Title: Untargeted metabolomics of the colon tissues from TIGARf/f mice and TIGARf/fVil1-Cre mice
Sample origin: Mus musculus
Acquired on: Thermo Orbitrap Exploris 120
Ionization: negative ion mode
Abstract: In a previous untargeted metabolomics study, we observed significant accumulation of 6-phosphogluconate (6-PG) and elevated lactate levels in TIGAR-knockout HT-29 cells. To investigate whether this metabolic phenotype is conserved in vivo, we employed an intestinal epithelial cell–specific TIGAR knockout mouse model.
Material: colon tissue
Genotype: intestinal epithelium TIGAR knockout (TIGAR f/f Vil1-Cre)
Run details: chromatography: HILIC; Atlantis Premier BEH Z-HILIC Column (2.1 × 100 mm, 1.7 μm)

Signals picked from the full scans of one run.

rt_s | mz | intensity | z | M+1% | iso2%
255 | 212.0652 | 3.5e5 | - | - | -
255 | 1026.0113 | 3.6e5 | - | - | -
255 | 83.0250 | 5.6e5 | - | - | -
255 | 611.0406 | 5.4e5 | - | - | -
255 | 99.0064 | 4.9e5 | - | - | -
256 | 551.0600 | 4.9e5 | - | - | -
256 | 574.9935 | 1.3e6 | - | - | -
256 | 427.0184 | 6.1e5 | - | - | -
256 | 174.0408 | 5.3e5 | - | - | -
256 | 129.0194 | 4.9e5 | - | - | -
256 | 733.0129 | 4.3e5 | - | - | -
256 | 1000.9825 | 4.3e5 | - | - | -
256 | 658.0000 | 4.1e5 | - | - | -
256 | 263.0125 | 3.6e5 | - | - | -
256 | 651.0089 | 3.6e5 | - | - | -
256 | 108.0126 | 3.1e6 | - | - | -
256 | 977.0208 | 6.4e5 | - | - | -
256 | 387.0098 | 5.6e5 | - | - | -
257 | 341.1083 | 1.5e6 | - | - | -
257 | 410.9868 | 7.3e5 | - | - | -
257 | 225.9945 | 6.0e5 | - | - | -
257 | 345.0149 | 5.9e5 | - | - | -
257 | 472.0034 | 4.9e5 | - | - | -
257 | 486.0064 | 3.6e5 | - | - | -
257 | 378.1038 | 3.5e5 | - | - | -
257 | 390.0001 | 5.0e5 | - | - | -
257 | 387.0123 | 3.7e5 | - | - | -
258 | 283.0286 | 2.0e6 | - | - | -
258 | 836.9764 | 5.1e5 | - | - | -
258 | 754.9734 | 5.4e5 | - | - | -
258 | 423.1116 | 4.5e5 | - | - | -
258 | 143.9914 | 1.5e6 | - | - | -
258 | 365.1348 | 1.1e6 | - | - | -
258 | 203.0231 | 7.5e5 | - | - | -
258 | 672.9705 | 4.7e5 | - | - | -
258 | 918.9798 | 3.6e5 | - | - | -
259 | 447.1382 | 3.8e5 | - | - | -
260 | 246.0418 | 3.6e5 | - | - | -
260 | 179.0561 | 1.4e6 | - | - | -
260 | 189.0881 | 3.7e5 | - | - | -
261 | 124.0075 | 1.6e6 | - | - | -
261 | 168.9893 | 8.6e5 | - | - | -
261 | 162.0771 | 5.0e5 | - | - | -
261 | 74.0247 | 9.8e5 | - | - | -
261 | 119.0170 | 8.2e5 | - | - | -
261 | 146.9659 | 6.7e5 | - | - | -
261 | 164.0387 | 4.2e5 | - | - | -
262 | 165.0404 | 6.8e5 | - | - | -
262 | 124.0074 | 2.0e6 | - | - | -
262 | 119.0170 | 8.9e5 | 1 | 7 | -
262 | 162.0772 | 8.2e5 | 1 | 7 | -
262 | 343.1240 | 5.6e5 | 1 | 15 | -
262 | 181.0718 | 3.9e5 | - | - | -
262 | 200.0387 | 3.1e6 | 1 | 8 | 5
262 | 83.0251 | 1.1e6 | 1 | 5 | -
262 | 203.1037 | 7.9e5 | 1 | 11 | -
262 | 134.0472 | 7.2e5 | - | - | -
262 | 180.0666 | 3.6e5 | - | - | -
263 | 146.9660 | 1.3e6 | - | - | -
263 | 119.9761 | 7.2e5 | - | - | -
263 | 124.0074 | 1.9e6 | - | - | -
263 | 174.0408 | 1.0e6 | 1 | 7 | -
263 | 221.0307 | 9.4e5 | 1 | 9 | -
263 | 203.0285 | 1.0e6 | 1 | 5 | -
263 | 101.0244 | 9.1e5 | - | - | -
263 | 119.0170 | 8.9e5 | - | - | -
263 | 191.0197 | 4.5e5 | - | - | -
264 | 74.0247 | 3.2e6 | - | - | -
264 | 71.0139 | 1.3e6 | - | - | -
264 | 75.0088 | 7.7e5 | - | - | -
264 | 129.0194 | 1.6e6 | - | - | -
264 | 87.0087 | 1.3e6 | - | - | -
264 | 85.0295 | 5.7e5 | - | - | -
264 | 149.0455 | 5.1e5 | - | - | -
264 | 161.0455 | 4.2e5 | - | - | -
264 | 118.0510 | 3.6e6 | - | - | -
264 | 135.0299 | 2.4e6 | 1 | 5 | -
264 | 154.0622 | 7.8e5 | - | - | -
264 | 102.0197 | 4.7e5 | - | - | -
265 | 145.0619 | 1.7e6 | - | - | -
265 | 239.0773 | 1.1e6 | 1 | 9 | -
265 | 147.0299 | 9.1e5 | 1 | 8 | -
265 | 134.0473 | 6.5e5 | - | - | -
265 | 85.0043 | 5.2e5 | - | - | -
265 | 142.9986 | 1.5e6 | - | - | -
265 | 156.0278 | 1.5e6 | 1 | 5 | -
265 | 177.0405 | 8.7e5 | - | - | -
265 | 254.0882 | 4.3e5 | - | - | -
265 | 280.0286 | 3.9e5 | - | - | -
265 | 135.0301 | 2.1e6 | - | - | -
265 | 190.0357 | 8.2e5 | 1 | 6 | -
265 | 102.0197 | 6.9e5 | - | - | -
265 | 161.0455 | 5.0e5 | - | - | -
265 | 129.0194 | 2.1e6 | - | - | -
265 | 156.0279 | 1.7e6 | 1 | 5 | -
265 | 154.0622 | 1.7e6 | 1 | 5 | -
265 | 113.0244 | 1.5e6 | - | - | -
266 | 171.0387 | 5.5e5 | - | - | -
266 | 127.0513 | 1.8e6 | - | - | -
266 | 174.0171 | 8.5e5 | - | - | -
266 | 145.0143 | 4.3e5 | - | - | -
266 | 101.0244 | 2.3e6 | - | - | -
266 | 234.9916 | 9.6e5 | - | - | -
266 | 216.0364 | 6.9e5 | - | - | -
266 | 219.0318 | 5.7e5 | - | - | -
266 | 112.9881 | 5.6e5 | - | - | -
267 | 187.0977 | 4.3e5 | - | - | -
267 | 173.0092 | 2.4e6 | - | - | -
267 | 99.0088 | 1.6e6 | - | - | -
267 | 175.0182 | 1.4e6 | - | - | -
267 | 85.0295 | 2.7e6 | - | - | -
267 | 129.0194 | 2.2e6 | - | - | -
267 | 111.0088 | 7.4e5 | - | - | -
267 | 175.0148 | 6.4e5 | - | - | -
267 | 168.0778 | 5.2e5 | - | - | -
267 | 176.0263 | 4.6e5 | - | - | -
267 | 226.9964 | 3.7e5 | - | - | -
267 | 163.0249 | 3.6e5 | - | - | -
267 | 113.0245 | 3.3e6 | - | - | -
267 | 101.0244 | 3.3e6 | 1 | 9 | -
267 | 73.0295 | 1.5e6 | - | - | -
267 | 168.9893 | 1.0e6 | - | - | -
267 | 260.0024 | 5.2e5 | - | - | -
267 | 254.0154 | 3.6e5 | - | - | -
268 | 242.0758 | 1.2e6 | - | - | -
268 | 103.0037 | 8.3e5 | - | - | -
268 | 128.0353 | 2.3e6 | - | - | -
268 | 177.0314 | 1.2e6 | - | - | -
268 | 131.0350 | 6.7e5 | - | - | -
268 | 127.0037 | 2.2e6 | - | - | -
268 | 83.0138 | 1.1e6 | - | - | -
268 | 620.3100 | 4.0e5 | - | - | -
268 | 279.2330 | 3.8e5 | - | - | -
268 | 72.9931 | 1.9e6 | - | - | -
268 | 345.0868 | 9.8e5 | - | - | -
269 | 73.0295 | 1.9e6 | - | - | -
269 | 389.0122 | 5.5e5 | - | - | -
269 | 281.2486 | 5.3e5 | - | - | -
269 | 201.0212 | 5.0e5 | - | - | -
269 | 123.9021 | 4.2e5 | - | - | -
269 | 351.0563 | 3.9e5 | - | - | -
269 | 112.0517 | 3.6e6 | 1 | 7 | -
269 | 421.0748 | 4.8e5 | - | - | -
269 | 152.9959 | 4.6e5 | - | - | -
269 | 85.0295 | 3.0e6 | - | - | -
269 | 373.0383 | 2.7e6 | 1 | 12 | -
269 | 358.0458 | 1.4e6 | 1 | 27 | 73
269 | 201.0710 | 1.3e6 | 1 | 21 | -
269 | 211.0013 | 1.2e6 | - | - | -
269 | 274.9501 | 3.8e5 | - | - | -
269 | 247.1299 | 3.6e5 | - | - | -
269 | 120.0316 | 3.6e5 | - | - | -
269 | 571.0529 | 3.5e5 | - | - | -
270 | 203.0866 | 2.3e6 | - | - | -
270 | 203.0230 | 5.8e5 | - | - | -
270 | 349.0578 | 5.3e5 | - | - | -
270 | 541.0898 | 4.4e5 | - | - | -
270 | 679.1781 | 4.0e5 | - | - | -
270 | 125.0357 | 3.9e5 | - | - | -
270 | 133.0143 | 8.0e5 | - | - | -
270 | 343.0753 | 2.3e6 | - | - | -
270 | 481.1637 | 1.4e6 | 1 | 13 | -
270 | 833.2398 | 3.6e5 | - | - | -
271 | 175.0208 | 2.5e6 | - | - | -
271 | 230.0394 | 1.7e6 | - | - | -
271 | 329.0869 | 1.3e6 | 1 | 11 | -
271 | 146.0589 | 7.3e5 | - | - | -
271 | 649.2149 | 7.1e5 | - | - | -
271 | 84.0455 | 5.1e5 | - | - | -
271 | 665.1889 | 4.9e5 | - | - | -
271 | 395.1155 | 4.7e5 | - | - | -
271 | 497.1376 | 4.0e5 | - | - | -
271 | 109.0408 | 2.3e6 | 1 | 10 | -
271 | 101.0721 | 6.7e5 | - | - | -
271 | 257.0781 | 3.6e5 | - | - | -
271 | 227.0649 | 2.3e6 | 1 | 10 | -
271 | 487.1778 | 8.4e5 | 1 | 26 | -
272 | 333.0916 | 5.1e5 | - | - | -
272 | 74.0248 | 3.7e6 | - | - | -
272 | 147.0299 | 1.3e6 | - | - | -
272 | 322.1133 | 1.1e6 | - | - | -
272 | 83.0251 | 7.3e5 | - | - | -
272 | 167.0438 | 5.5e5 | - | - | -
273 | 471.1829 | 2.1e6 | 1 | 20 | 4
273 | 142.9986 | 9.5e5 | - | - | -
273 | 134.0472 | 6.6e5 | - | - | -
273 | 239.0398 | 6.2e5 | - | - | -
273 | 388.1091 | 5.1e5 | 1 | 19 | -
273 | 250.0181 | 3.6e5 | - | - | -
273 | 146.9660 | 3.6e5 | - | - | -
273 | 191.0197 | 1.9e6 | - | - | -
273 | 168.9893 | 8.8e5 | - | - | -
273 | 203.0231 | 5.5e5 | - | - | -
273 | 179.0561 | 2.2e6 | - | - | -
273 | 131.0462 | 1.4e6 | - | - | -
273 | 113.0357 | 5.5e5 | - | - | -
273 | 99.0088 | 9.5e5 | - | - | -
273 | 321.0828 | 7.3e5 | - | - | -
273 | 216.0237 | 4.4e5 | - | - | -
274 | 129.0194 | 2.7e6 | - | - | -
274 | 325.1141 | 2.6e6 | 1 | 15 | -
274 | 75.0088 | 1.7e6 | - | - | -
274 | 402.1643 | 1.3e6 | 1 | 16 | -
274 | 118.0510 | 1.2e6 | - | - | -
274 | 234.0255 | 4.1e5 | - | - | -
274 | 111.0200 | 3.5e5 | - | - | -
274 | 147.0299 | 3.2e6 | - | - | -
274 | 299.0973 | 2.2e6 | 1 | 12 | -
274 | 135.0299 | 1.8e6 | - | - | -
274 | 168.0431 | 9.0e5 | - | - | -
275 | 101.0244 | 1.6e6 | - | - | -
275 | 457.1672 | 8.2e5 | 1 | 26 | -
275 | 737.2258 | 4.0e5 | - | - | -
275 | 173.0932 | 3.8e5 | - | - | -
275 | 277.1405 | 6.8e5 | - | - | -
275 | 398.1193 | 1.9e6 | 1 | 16 | -
275 | 272.0445 | 4.1e5 | - | - | -
276 | 655.2230 | 1.2e6 | 1 | 29 | 9
276 | 216.0238 | 9.6e5 | - | - | -
276 | 348.0865 | 7.0e5 | 1 | 15 | -
276 | 155.0656 | 6.9e5 | - | - | -
276 | 430.1562 | 5.3e5 | - | - | -
276 | 272.0864 | 1.7e6 | - | - | -
276 | 305.1355 | 1.3e6 | 1 | 18 | -
276 | 168.9893 | 9.0e5 | - | - | -
276 | 346.1266 | 4.5e5 | - | - | -
276 | 137.0357 | 3.7e5 | - | - | -
276 | 112.0517 | 3.6e6 | - | - | -
276 | 95.0251 | 1.4e6 | 1 | 9 | -
276 | 203.0866 | 1.1e6 | - | - | -
276 | 114.0561 | 7.6e5 | - | - | -
276 | 319.0912 | 1.1e6 | - | - | -
276 | 257.0431 | 1.0e6 | - | - | -
276 | 912.3256 | 7.0e5 | - | - | -
276 | 671.1966 | 5.5e5 | 1 | 31 | -
276 | 213.0492 | 5.0e5 | - | - | -
276 | 499.1824 | 4.7e5 | - | - | -
276 | 770.3009 | 3.8e5 | 1 | 33 | -
276 | 71.0251 | 3.5e5 | - | - | -
277 | 299.1015 | 1.7e6 | 1 | 15 | -
277 | 168.0431 | 1.6e6 | - | - | -
277 | 171.0064 | 1.2e6 | - | - | -
277 | 645.2518 | 6.2e5 | 1 | 26 | -
277 | 201.0709 | 5.8e5 | - | - | -
277 | 111.0200 | 4.2e5 | - | - | -
277 | 302.1011 | 4.0e5 | - | - | -
277 | 78.9590 | 1.4e6 | - | - | -
277 | 152.9958 | 1.3e6 | - | - | -
277 | 428.1088 | 9.3e5 | 1 | 14 | -
277 | 784.1498 | 8.4e5 | - | - | -
277 | 78.9582 | 4.9e5 | - | - | -
277 | 902.3541 | 4.7e5 | 1 | 32 | -
277 | 203.0822 | 3.9e5 | - | - | -
277 | 101.0244 | 2.0e6 | - | - | -
277 | 133.0143 | 1.6e6 | - | - | -
277 | 72.0091 | 1.4e6 | - | - | -
277 | 102.0561 | 9.3e5 | - | - | -
277 | 162.0772 | 9.2e5 | - | - | -
277 | 318.1206 | 9.1e5 | - | - | -
277 | 243.0769 | 7.5e5 | - | - | -
277 | 70.0298 | 6.8e5 | - | - | -
277 | 186.0383 | 6.2e5 | - | - | -
277 | 875.3435 | 5.9e5 | 1 | 29 | -
277 | 156.9908 | 4.4e5 | - | - | -
277 | 195.0510 | 3.2e6 | - | - | -
277 | 244.0838 | 2.1e6 | - | - | -
277 | 618.2409 | 6.7e5 | 1 | 31 | -
277 | 456.1037 | 4.3e5 | - | - | -
278 | 87.0087 | 3.2e6 | - | - | -
278 | 191.0197 | 2.9e6 | - | - | -
278 | 72.0091 | 1.4e6 | - | - | -
278 | 130.0874 | 4.9e5 | - | - | -
278 | 99.0088 | 1.4e6 | - | - | -
278 | 111.0088 | 1.2e6 | - | - | -
278 | 189.0129 | 1.2e6 | 1 | 9 | -
278 | 196.0285 | 4.6e5 | - | - | -
278 | 281.0868 | 1.2e6 | 1 | 12 | -
278 | 83.0138 | 7.8e5 | - | - | -
278 | 247.0337 | 4.6e5 | - | - | -
278 | 448.1222 | 4.3e5 | 1 | 22 | -
279 | 307.0672 | 6.5e5 | 1 | 19 | -
279 | 187.1088 | 5.2e5 | - | - | -
279 | 256.0439 | 8.4e5 | 1 | 12 | -
279 | 96.9696 | 7.1e5 | - | - | -
279 | 245.1143 | 4.4e5 | - | - | -
280 | 186.0384 | 7.7e5 | - | - | -
280 | 446.1512 | 6.7e5 | 1 | 21 | -
280 | 180.0594 | 4.3e5 | - | - | -
281 | 71.0139 | 2.5e6 | - | - | -
281 | 85.0295 | 2.3e6 | - | - | -
281 | 83.0138 | 2.6e6 | - | - | -
281 | 75.0088 | 2.1e6 | - | - | -
282 | 404.1042 | 1.4e6 | 1 | 13 | -
283 | 390.1013 | 7.2e5 | - | - | -
283 | 341.0290 | 4.2e5 | - | - | -
283 | 98.0611 | 3.7e5 | - | - | -
283 | 220.0827 | 9.1e5 | 1 | 10 | -
283 | 533.1358 | 6.7e5 | - | - | -
283 | 330.0807 | 4.1e5 | - | - | -
283 | 377.0851 | 3.5e5 | - | - | -
283 | 195.0510 | 3.1e6 | - | - | -
283 | 119.0350 | 2.4e6 | - | - | -
283 | 170.0459 | 1.8e6 | 1 | 11 | -
283 | 103.0037 | 1.0e6 | - | - | -
283 | 124.0074 | 7.0e5 | - | - | -
283 | 113.0244 | 4.0e5 | - | - | -
283 | 408.1619 | 4.0e5 | - | - | -
283 | 86.0009 | 3.5e5 | - | - | -
284 | 202.0788 | 2.7e6 | 1 | 14 | -
284 | 154.0622 | 2.3e6 | - | - | -
284 | 209.0303 | 6.1e5 | - | - | -
284 | 72.9931 | 5.6e5 | - | - | -
284 | 222.0620 | 5.0e5 | - | - | -
284 | 169.0118 | 3.8e5 | - | - | -
284 | 215.0328 | 2.0e6 | - | - | -
284 | 159.0299 | 1.6e6 | 1 | 8 | -
284 | 73.0295 | 1.5e6 | - | - | -
284 | 88.0121 | 1.3e6 | - | - | -
284 | 225.0616 | 7.9e5 | - | - | -
284 | 97.0295 | 6.6e5 | - | - | -
284 | 130.9986 | 6.2e5 | - | - | -
284 | 367.1048 | 6.0e5 | - | - | -
284 | 145.0143 | 4.8e5 | - | - | -
284 | 290.0882 | 3.4e6 | 1 | 12 | -
284 | 177.0405 | 1.9e6 | 1 | 8 | 14
284 | 203.0866 | 1.5e6 | - | - | -
284 | 125.0245 | 1.4e6 | 1 | 10 | -
284 | 201.0710 | 6.4e5 | - | - | -
284 | 217.0298 | 6.4e5 | - | - | -
284 | 298.0239 | 1.2e6 | - | - | -
284 | 281.0279 | 1.1e6 | - | - | -
284 | 112.0122 | 6.4e5 | - | - | -
284 | 200.0565 | 3.9e5 | - | - | -
285 | 214.0486 | 1.6e6 | - | - | -
285 | 134.0472 | 8.1e5 | - | - | -
285 | 405.0283 | 4.8e5 | - | - | -
285 | 88.0404 | 3.3e6 | - | - | -
286 | 74.0248 | 1.6e6 | - | - | -
286 | 261.0286 | 1.2e6 | 1 | 10 | -
286 | 183.9863 | 9.6e5 | - | - | -
286 | 343.0277 | 7.0e5 | - | - | -
286 | 234.9837 | 4.3e5 | - | - | -
286 | 251.0174 | 3.8e5 | - | - | -
286 | 116.0717 | 6.4e5 | - | - | -
286 | 213.9969 | 6.1e5 | - | - | -
286 | 146.9660 | 5.2e5 | - | - | -
287 | 112.0517 | 3.3e6 | - | - | -
287 | 201.0255 | 2.7e6 | - | - | -
287 | 183.9863 | 9.5e5 | - | - | -
287 | 277.0566 | 7.5e5 | - | - | -
287 | 275.9973 | 3.6e5 | - | - | -
287 | 180.0595 | 8.7e5 | - | - | -
287 | 117.0196 | 3.9e5 | - | - | -
287 | 74.0248 | 1.4e6 | - | - | -
287 | 154.0622 | 5.4e5 | - | - | -
288 | 141.0170 | 3.4e6 | - | - | -
288 | 417.5708 | 5.8e5 | 2 | 30 | -
288 | 112.0517 | 3.4e6 | - | - | -
288 | 88.0404 | 2.9e6 | - | - | -
288 | 71.0139 | 1.3e6 | - | - | -
288 | 168.9894 | 8.0e5 | - | - | -
288 | 128.0354 | 3.6e5 | 1 | 6 | -
288 | 203.0231 | 3.6e5 | - | - | -
289 | 146.9660 | 8.5e5 | - | - | -
289 | 183.9863 | 8.0e5 | - | - | -
289 | 75.0088 | 5.4e5 | - | - | -
289 | 116.9286 | 3.6e5 | - | - | -
290 | 200.0564 | 4.6e5 | - | - | -
290 | 87.0088 | 3.4e6 | - | - | -
290 | 280.0286 | 5.0e5 | - | - | -
290 | 114.0561 | 4.6e5 | - | - | -
291 | 71.0139 | 1.2e6 | - | - | -
291 | 154.0622 | 8.7e5 | - | - | -
291 | 83.0138 | 8.5e5 | - | - | -
291 | 264.1089 | 7.7e5 | 1 | 11 | -
291 | 75.0088 | 6.2e5 | - | - | -
291 | 274.1773 | 1.3e6 | 1 | 11 | -
291 | 85.0295 | 1.1e6 | - | - | -
291 | 134.0473 | 7.3e5 | - | - | -
291 | 165.0405 | 6.5e5 | - | - | -
291 | 73.0295 | 4.4e5 | - | - | -
291 | 320.0922 | 4.1e5 | 1 | 13 | -
291 | 321.1304 | 5.2e5 | - | - | -
291 | 128.0354 | 4.0e5 | - | - | -
291 | 112.0517 | 3.2e6 | - | - | -
291 | 161.0456 | 1.1e6 | - | - | -
291 | 75.0088 | 5.3e5 | - | - | -
292 | 154.0622 | 8.7e5 | - | - | -
292 | 200.0564 | 4.7e5 | - | - | -
292 | 143.9915 | 4.2e5 | - | - | -
292 | 141.0170 | 3.4e6 | - | - | -
293 | 131.0350 | 5.0e5 | 1 | 6 | -
293 | 143.9915 | 4.2e5 | - | - | -
293 | 141.0170 | 3.7e6 | - | - | -
293 | 131.0826 | 1.1e6 | - | - | -
294 | 200.0564 | 8.3e5 | - | - | -
294 | 83.0251 | 6.3e5 | - | - | -
294 | 88.0404 | 2.8e6 | - | - | -
294 | 131.0826 | 3.7e6 | - | - | -
294 | 74.0248 | 1.1e6 | - | - | -
